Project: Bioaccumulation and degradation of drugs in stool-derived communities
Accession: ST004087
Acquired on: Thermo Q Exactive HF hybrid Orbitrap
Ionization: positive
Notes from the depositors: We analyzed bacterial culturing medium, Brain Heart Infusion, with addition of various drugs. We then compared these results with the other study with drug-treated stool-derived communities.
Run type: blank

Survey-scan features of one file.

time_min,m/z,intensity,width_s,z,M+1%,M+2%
0.11,104.9272,3.7e3,1,-,-,-
0.12,206.7227,3.5e3,1,-,-,-
0.16,83.9967,2.6e3,1,-,-,-
0.17,118.4495,2.9e3,2,-,-,-
0.18,206.7222,4.0e3,3,-,-,-
0.20,206.7214,3.6e3,1,-,-,-
0.30,206.7203,3.5e3,1,-,-,-
0.30,104.9220,2.8e3,1,-,-,-
0.34,144.9503,9.1e5,1,-,-,-
0.34,100.9324,8.7e5,2,-,-,-
0.34,130.9665,8.3e5,2,-,-,-
0.34,264.1960,7.9e5,1,-,-,-
0.34,291.8847,7.8e5,2,-,-,-
0.34,259.8941,7.7e5,1,-,-,-
0.34,144.9734,7.0e5,1,-,-,-
0.34,462.7273,7.0e5,1,-,-,-
0.34,114.9646,5.8e5,1,-,-,-
0.34,314.8497,5.7e5,2,-,-,-
0.34,147.9775,5.1e5,1,-,-,-
0.34,96.9615,4.6e5,2,-,-,-
0.34,130.0500,4.3e5,2,-,-,-
0.34,99.0109,3.9e5,2,-,-,-
0.34,368.7935,3.9e5,2,-,-,-
0.34,300.8973,3.9e5,2,-,-,-
0.34,144.9926,3.8e5,2,-,-,-
0.34,354.7687,3.7e5,1,-,-,-
0.34,112.0759,3.7e5,1,-,-,-
0.34,112.9562,3.5e5,2,-,-,-
0.34,158.1176,3.4e5,2,-,-,-
0.34,400.8223,3.1e5,2,-,-,-
0.34,211.1443,2.9e5,2,-,-,-
0.34,163.9906,2.9e5,2,-,-,-
0.34,112.9670,2.8e5,1,-,-,-
0.34,116.9721,7.8e5,1,-,-,-
0.34,95.9738,7.2e5,2,-,-,-
0.34,318.8866,6.5e5,2,-,-,-
0.34,210.0584,6.3e5,1,-,-,-
0.34,130.0977,5.9e5,1,-,-,-
0.34,177.9797,5.9e5,1,-,-,-
0.34,355.8763,5.1e5,2,-,-,-
0.34,98.9617,5.1e5,2,-,-,-
0.34,119.0898,5.0e5,2,-,-,-
0.34,145.0150,4.9e5,2,-,-,-
0.34,120.0657,4.6e5,2,-,-,-
0.34,174.9534,4.5e5,2,-,-,-
0.34,148.0604,4.4e5,2,-,-,-
0.34,81.0175,4.4e5,1,-,-,-
0.34,377.8295,4.2e5,2,-,-,-
0.34,70.0656,4.1e5,2,-,-,-
0.34,309.8955,4.0e5,1,-,-,-
0.34,197.0009,3.5e5,2,-,-,-
0.34,142.9557,3.2e5,1,-,-,-
0.34,123.0919,3.2e5,2,-,-,-
0.34,119.0687,3.2e5,1,-,-,-
0.34,327.0083,3.1e5,1,-,-,-
0.34,84.0448,2.9e5,1,-,-,-
0.34,96.9722,2.8e5,1,-,-,-
0.34,168.9196,2.7e5,2,-,-,-
0.34,111.5221,2.0e5,2,-,-,-
0.35,61.0402,8.5e5,2,-,-,-
0.35,142.9912,8.2e5,7,-,-,-
0.35,332.9109,7.3e5,2,-,-,-
0.35,327.9182,7.0e5,2,-,-,-
0.35,171.1492,6.9e5,2,-,-,-
0.35,129.9587,6.8e5,2,-,-,-
0.35,433.8192,5.9e5,2,-,-,-
0.35,89.0601,5.4e5,2,-,-,-
0.35,313.9287,5.0e5,2,-,-,-
0.35,360.8201,4.6e5,1,-,-,-
0.35,125.9724,4.5e5,2,-,-,-
0.35,185.9833,4.3e5,2,-,-,-
0.35,400.8452,3.9e5,2,-,-,-
0.35,107.5176,3.1e5,2,-,-,-
0.35,152.9949,2.8e5,2,-,-,-
0.35,195.1229,2.5e5,2,-,-,-
0.36,107.0706,8.4e5,3,-,-,-
0.36,188.9786,8.0e5,7,-,-,-
0.36,137.0001,5.5e5,3,-,-,-
0.36,341.9238,5.1e5,2,-,-,-
0.36,202.1227,5.3e5,2,-,-,-
0.36,158.1540,3.6e5,2,-,-,-
0.36,137.9878,3.5e5,2,-,-,-
0.36,419.3157,3.1e5,2,-,-,-
0.38,442.3895,8.0e5,2,-,-,-
0.38,442.3527,7.5e5,1,-,-,-
0.38,116.1437,7.4e5,3,-,-,-
0.38,386.3268,6.7e5,2,-,-,-
0.38,293.1750,9.1e5,3,-,-,-
0.38,112.0182,8.7e5,3,-,-,-
0.38,416.3007,8.5e5,3,-,-,-
0.38,337.2739,8.4e5,2,-,-,-
0.38,414.2850,7.7e5,2,-,-,-
0.38,344.2799,7.0e5,2,-,-,-
0.39,127.1119,9.5e5,3,-,-,-
0.39,444.2590,8.8e5,3,-,-,-
0.39,344.1702,8.5e5,2,-,-,-
0.39,360.2745,8.0e5,2,-,-,-
0.39,534.3280,7.6e5,3,-,-,-
0.39,520.3121,7.4e5,4,-,-,-
0.39,460.3273,6.8e5,2,-,-,-
0.39,430.3533,6.6e5,2,-,-,-
0.39,81.0704,6.3e5,3,-,-,-
0.40,374.1813,9.6e5,4,-,-,-
0.40,175.1191,9.3e5,2,-,-,-
0.41,151.1482,7.7e5,3,-,-,-
0.41,330.1549,6.8e5,3,-,-,-
0.42,157.1224,9.7e5,2,-,-,-
0.42,267.1956,9.5e5,2,-,-,-
0.42,339.1803,9.4e5,3,-,-,-
0.42,383.2063,9.2e5,4,-,-,-
0.42,325.1643,9.0e5,4,-,-,-
0.42,367.2119,8.9e5,4,-,-,-
0.42,265.1433,8.9e5,4,-,-,-
0.42,153.1275,8.3e5,3,-,-,-
0.42,462.2338,7.4e5,2,-,-,-
0.42,311.1485,7.3e5,2,-,-,-
0.42,85.0289,9.4e5,2,-,-,-
0.42,492.3172,9.1e5,2,-,-,-
0.42,317.1595,9.0e5,2,-,-,-
0.42,227.1642,9.0e5,4,-,-,-
0.42,133.1014,8.9e5,4,-,-,-
0.42,85.0652,8.7e5,3,-,-,-
0.42,550.3225,8.7e5,4,-,-,-
0.42,424.2179,8.0e5,2,-,-,-
0.42,235.1326,7.4e5,2,-,-,-
0.42,436.2180,6.9e5,2,-,-,-
0.42,355.1750,6.2e5,2,-,-,-
0.43,169.9774,9.6e5,24,-,-,-
0.43,436.2905,8.7e5,2,-,-,-
0.43,217.1071,6.5e5,2,-,-,-
0.43,332.9111,7.0e5,3,-,-,-
0.44,86.0605,5.7e5,77,-,-,-
0.46,175.1191,5.1e5,5,-,-,-
0.46,318.8867,4.3e5,18,-,-,-
0.46,76.0398,3.4e5,20,-,-,-
0.46,213.9830,3.0e5,6,-,-,-
0.46,184.9893,2.6e5,2,-,-,-
0.46,115.1232,2.4e5,6,-,-,-
0.46,185.1650,2.2e5,9,-,-,-
0.47,371.9465,7.6e5,2,-,-,-
0.47,147.1129,5.0e5,4,-,-,-
0.47,199.9754,4.9e5,2,-,-,-
0.47,105.9541,4.7e5,12,-,-,-
0.47,259.0165,4.0e5,2,-,-,-
0.47,199.0005,2.9e5,15,-,-,-
0.47,309.1310,2.7e5,2,-,-,-
0.47,295.1522,1.7e5,5,-,-,-
0.48,226.0165,9.1e5,2,-,-,-
0.48,147.9837,4.8e5,8,-,-,-
0.48,341.9239,4.4e5,20,-,-,-
0.48,242.0223,1.9e5,3,-,-,-
0.48,196.0170,1.7e5,2,-,-,-
0.48,145.9792,1.7e5,7,-,-,-
0.48,268.0270,3.2e5,2,-,-,-
0.48,297.1313,2.6e5,5,-,-,-
0.48,123.9646,1.8e5,13,-,-,-
0.50,121.9664,3.8e5,14,-,-,-
0.50,198.1769,2.6e5,7,-,-,-
0.50,353.1573,2.5e5,5,-,-,-
0.50,259.1388,2.0e5,3,-,-,-
0.50,172.1333,1.9e5,10,-,-,-
0.50,145.9545,3.6e5,19,-,-,-
0.50,111.0556,2.3e5,19,-,-,-
0.50,182.0223,2.0e5,17,-,-,-
0.50,251.0476,2.0e5,2,-,-,-
0.50,426.2333,1.8e5,4,-,-,-
0.50,160.9727,1.7e5,19,-,-,-
0.50,429.4050,1.7e5,2,-,-,-
0.51,185.0810,5.0e5,3,-,-,-
0.51,183.9850,3.8e5,3,-,-,-
0.51,97.5147,3.6e5,18,-,-,-
0.51,181.9932,2.8e5,23,-,-,-
0.51,313.9288,2.3e5,3,-,-,-
0.51,130.9666,2.2e5,20,-,-,-
0.51,388.2330,1.8e5,3,-,-,-
0.51,385.3511,1.6e5,5,-,-,-
0.51,182.9621,1.6e5,10,-,-,-
0.51,321.1739,1.5e5,3,-,-,-
0.51,412.2545,1.2e5,3,-,-,-
0.52,228.0075,4.3e5,21,-,-,-
0.52,75.1003,4.0e5,26,-,-,-
0.52,99.5126,3.6e5,7,-,-,-
0.52,77.9993,2.4e5,6,-,-,-
0.52,130.0976,1.6e5,5,-,-,-
0.52,227.0914,4.4e5,2,-,-,-
0.52,99.0141,3.7e5,7,-,-,-
0.52,312.0529,2.9e5,2,-,-,-
0.52,144.9889,2.1e5,4,-,-,-
0.52,143.0816,2.0e5,74,-,-,-
0.52,141.9559,2.0e5,7,-,-,-
0.52,187.9847,1.8e5,16,-,-,-
0.52,107.5176,1.7e5,14,-,-,-
0.52,143.9810,1.6e5,18,-,-,-
0.52,190.9784,1.5e5,16,-,-,-
0.52,271.1174,1.3e5,2,-,-,-
0.53,89.5071,9.5e5,22,-,-,-
0.53,110.5221,7.1e5,7,-,-,-
0.53,298.0737,3.6e5,2,-,-,-
0.53,292.1391,3.2e5,5,-,-,-
0.53,181.0145,2.7e5,22,-,-,-
0.53,153.0110,1.4e5,2,-,-,-
0.54,325.0484,5.0e5,2,-,-,-
0.54,172.0056,4.9e5,2,-,-,-
0.54,284.0218,2.7e5,4,-,-,-
0.54,401.9571,2.7e5,3,-,-,-
0.54,202.9960,2.4e5,16,-,-,-
0.54,152.9950,2.1e5,11,-,-,-
0.54,111.9847,2.0e5,7,-,-,-
0.54,197.9849,1.9e5,2,-,-,-
0.54,239.0116,1.5e5,2,-,-,-
0.55,360.9305,7.2e5,3,-,-,-
0.55,212.0370,4.2e5,2,-,-,-
0.55,236.1493,2.7e5,2,-,-,-
0.55,196.0169,1.9e5,8,-,-,-
0.55,311.1103,1.9e5,3,-,-,-
0.55,282.9877,1.8e5,2,-,-,-
0.55,90.5075,1.6e5,10,-,-,-
0.55,163.0755,1.4e5,13,-,-,-
0.55,215.0876,1.2e5,9,-,-,-
0.55,185.9890,4.9e5,17,-,-,-
0.55,195.1229,4.2e5,26,-,-,-
0.55,161.9697,2.4e5,7,-,-,-
0.55,125.9724,2.3e5,18,-,-,-
0.55,429.9520,2.1e5,4,-,-,-
0.55,318.9078,1.5e5,9,-,-,-
0.55,189.1234,1.4e5,6,-,-,-
0.55,112.0759,1.2e5,20,-,-,-
0.55,300.8973,1.1e5,5,-,-,-
0.56,190.1187,8.8e5,2,-,-,-
0.56,388.2545,5.1e5,3,-,-,-
0.56,212.1007,2.9e5,2,-,-,-
0.56,183.0287,2.3e5,7,-,-,-
0.56,233.1385,2.1e5,3,-,-,-
0.56,129.0660,2.0e5,19,-,-,-
0.56,336.1654,1.8e5,9,-,-,-
0.56,158.9724,1.6e5,15,-,-,-
0.56,277.1647,1.5e5,2,-,-,-
0.56,287.8983,1.1e5,9,-,-,-
0.56,196.1193,1.1e5,5,-,-,-
0.57,157.9739,3.5e5,20,-,-,-
0.57,182.9397,2.9e5,11,-,-,-
0.57,231.1705,2.1e5,3,-,-,-
0.57,313.9289,1.9e5,10,-,-,-
0.57,256.1756,1.8e5,7,-,-,-
0.57,663.4535,1.8e5,13,-,-,-
0.57,566.5705,1.7e5,2,-,-,-
0.57,200.9724,1.6e5,3,-,-,-
0.57,111.5221,1.5e5,7,-,-,-
0.57,209.9461,3.7e5,19,-,-,-
0.57,170.1176,3.4e5,2,-,-,-
0.57,139.9987,2.8e5,25,-,-,-
0.57,100.9327,2.6e5,17,-,-,-
0.57,137.9879,2.1e5,25,-,-,-
0.57,188.1282,1.8e5,5,-,-,-
0.57,77.0395,1.7e5,7,-,-,-
0.57,96.9617,1.7e5,12,-,-,-
0.57,318.2276,1.6e5,2,-,-,-
0.57,309.8954,1.4e5,11,-,-,-
0.57,214.1459,1.2e5,19,-,-,-
0.57,114.9649,1.1e5,6,-,-,-
0.58,178.9461,9.2e5,4,-,-,-
0.58,157.0353,5.0e5,2,-,-,-
0.58,182.9759,5.0e5,15,-,-,-
0.58,144.1020,3.9e5,138,-,-,-
0.58,217.9774,2.6e5,3,-,-,-
0.58,409.8205,1.8e5,11,-,-,-
0.58,61.0112,1.6e5,4,-,-,-
0.59,183.9845,4.4e5,2,-,-,-
0.59,196.9568,2.6e5,3,-,-,-
0.59,180.0219,2.5e5,20,-,-,-
0.59,365.9031,2.1e5,3,-,-,-
0.59,170.9852,1.9e5,18,-,-,-
0.59,400.8222,1.2e5,6,-,-,-
0.59,80.0211,3.3e5,4,-,-,-
0.59,99.0139,2.6e5,2,-,-,-
0.59,120.0480,2.0e5,4,-,-,-
0.59,63.9983,1.4e5,4,-,-,-
0.59,129.1024,1.2e5,11,-,-,-
0.59,82.2280,9.1e4,8,-,-,-
0.59,263.0576,7.7e4,2,-,-,-
0.60,104.0709,6.0e5,41,-,-,-
0.60,355.8763,4.5e5,16,-,-,-
0.60,256.0267,4.0e5,2,-,-,-
0.60,398.0943,3.3e5,2,-,-,-
0.60,186.1489,3.1e5,29,-,-,-
0.60,306.9019,1.6e5,10,-,-,-
0.60,242.0223,1.3e5,9,-,-,-
0.60,85.0846,1.2e5,5,-,-,-
0.61,110.5221,6.1e5,4,-,-,-
0.61,109.5219,2.2e5,10,-,-,-
0.61,196.0481,1.9e5,15,-,-,-
0.61,400.8454,1.8e5,11,-,-,-
0.61,133.0609,1.5e5,15,-,-,-
0.61,709.5148,1.2e5,34,-,-,-
0.61,168.9196,9.5e4,10,-,-,-
0.61,136.1122,4.8e5,5,-,-,-
0.61,345.9309,2.0e5,2,-,-,-
0.61,183.0005,1.8e5,11,-,-,-
0.61,342.0635,1.5e5,5,-,-,-
0.61,168.1232,1.1e5,4,-,-,-
0.62,108.0811,3.0e5,4,-,-,-
0.62,239.1489,2.8e5,8,-,-,-
0.62,505.7494,2.3e5,15,-,-,-
0.62,182.9419,2.0e5,3,-,-,-
0.62,254.1611,1.2e5,6,-,-,-
0.62,182.9677,1.2e5,4,-,-,-
0.62,304.9166,9.4e4,3,-,-,-
0.62,139.9925,9.2e4,3,-,-,-
0.62,69.0704,9.0e4,5,-,-,-
0.62,316.8914,7.8e4,4,-,-,-
0.63,182.9775,4.8e5,12,-,-,-
0.63,283.1751,3.9e5,4,-,-,-
0.63,333.1922,3.5e5,9,-,-,-
0.63,183.0309,2.8e5,15,-,-,-
0.63,708.5114,2.8e5,6,-,-,-
0.63,314.8499,1.8e5,11,-,-,-
0.63,139.0503,1.3e5,3,-,-,-
0.63,179.0639,1.2e5,2,-,-,-
0.63,610.6247,1.2e5,9,-,-,-
0.63,259.1477,9.7e4,22,-,-,-
0.63,184.0178,8.8e4,6,-,-,-
0.63,151.0966,2.9e5,14,-,-,-
0.63,336.8029,1.9e5,6,-,-,-
0.63,225.0152,1.6e5,8,-,-,-
0.63,196.1802,1.5e5,5,-,-,-
0.63,144.9887,1.3e5,2,-,-,-
0.63,196.2203,1.2e5,15,-,-,-
0.63,157.0060,1.2e5,9,-,-,-
0.63,99.0920,1.1e5,5,-,-,-
0.63,172.1526,1.1e5,6,-,-,-
0.63,88.1141,1.0e5,4,-,-,-
0.63,145.0143,9.8e4,11,-,-,-
0.63,185.1148,9.5e4,10,-,-,-
0.63,141.1386,8.1e4,4,-,-,-
0.63,101.0794,8.1e4,2,-,-,-
0.63,140.1071,7.7e4,6,-,-,-
0.63,218.1387,7.4e4,2,-,-,-
0.64,264.1444,4.2e5,6,-,-,-
0.64,364.7980,1.8e5,12,-,-,-
0.64,357.8234,1.8e5,6,-,-,-
0.64,327.2015,1.8e5,3,-,-,-
0.64,304.8919,1.6e5,15,-,-,-
0.64,264.8732,1.3e5,8,-,-,-
0.64,593.5981,8.8e4,7,-,-,-
0.64,298.0376,7.7e4,2,-,-,-
0.64,159.1210,7.7e4,5,-,-,-
0.65,99.0140,2.9e5,5,-,-,-
0.65,291.8848,1.9e5,20,-,-,-
0.65,300.9208,1.9e5,14,-,-,-
0.65,464.7228,1.3e5,12,-,-,-
0.65,300.8976,1.1e5,7,-,-,-
0.65,108.0447,1.0e5,10,-,-,-
0.65,361.8191,9.4e4,5,-,-,-
0.65,169.0972,9.1e4,9,-,-,-
0.65,113.0169,8.9e4,5,-,-,-
0.65,360.8210,7.8e4,3,-,-,-
0.65,82.2292,6.5e4,5,-,-,-
0.66,216.0952,1.4e5,13,-,-,-
0.66,437.7966,1.2e5,6,-,-,-
0.66,159.1493,8.9e4,6,-,-,-
0.66,274.1651,8.3e4,3,-,-,-
0.66,302.9159,3.0e5,13,-,-,-
0.66,182.9976,1.7e5,8,-,-,-
0.66,208.1274,1.0e5,3,-,-,-
0.66,191.9622,1.0e5,3,-,-,-
0.66,331.2846,8.0e4,3,-,-,-
0.67,115.9795,8.1e4,5,-,-,-
0.68,242.0111,1.6e5,3,-,-,-
0.68,201.9993,1.6e5,14,-,-,-
0.68,404.8164,1.4e5,8,-,-,-
0.68,220.1697,1.1e5,10,-,-,-
0.68,111.5212,1.0e5,2,-,-,-
0.68,112.9563,1.0e5,22,-,-,-
0.68,101.0713,9.2e4,5,-,-,-
0.68,183.0034,8.8e4,7,-,-,-
0.68,170.0965,7.7e4,3,-,-,-
0.68,199.9754,6.9e5,7,-,-,-
0.68,299.9128,4.5e5,5,-,-,-
0.68,222.0163,1.7e5,16,-,-,-
0.68,170.9611,8.4e4,7,-,-,-
0.68,137.0710,8.0e4,10,-,-,-
0.68,208.1544,7.7e4,6,-,-,-
0.69,110.5221,6.1e5,12,-,-,-
0.69,182.9702,1.7e5,6,-,-,-
0.69,320.8845,1.6e5,12,-,-,-
0.69,117.0743,1.3e5,7,-,-,-
0.69,377.8295,1.2e5,7,-,-,-
0.69,201.9759,1.1e5,6,-,-,-
0.69,141.1023,8.7e4,5,-,-,-
0.69,199.1442,7.5e4,4,-,-,-
0.69,153.1023,7.3e4,6,-,-,-
0.70,194.1176,1.8e5,5,-,-,-
0.70,241.0020,1.5e5,8,-,-,-
0.70,276.8967,8.7e4,6,-,-,-
0.70,267.1719,8.2e4,4,-,-,-
0.71,237.1962,1.6e5,9,-,-,-
0.71,160.9694,9.2e4,5,-,-,-
0.71,193.1084,9.0e4,4,-,-,-
0.71,221.9940,8.8e4,9,-,-,-
0.71,403.8293,7.9e4,5,-,-,-
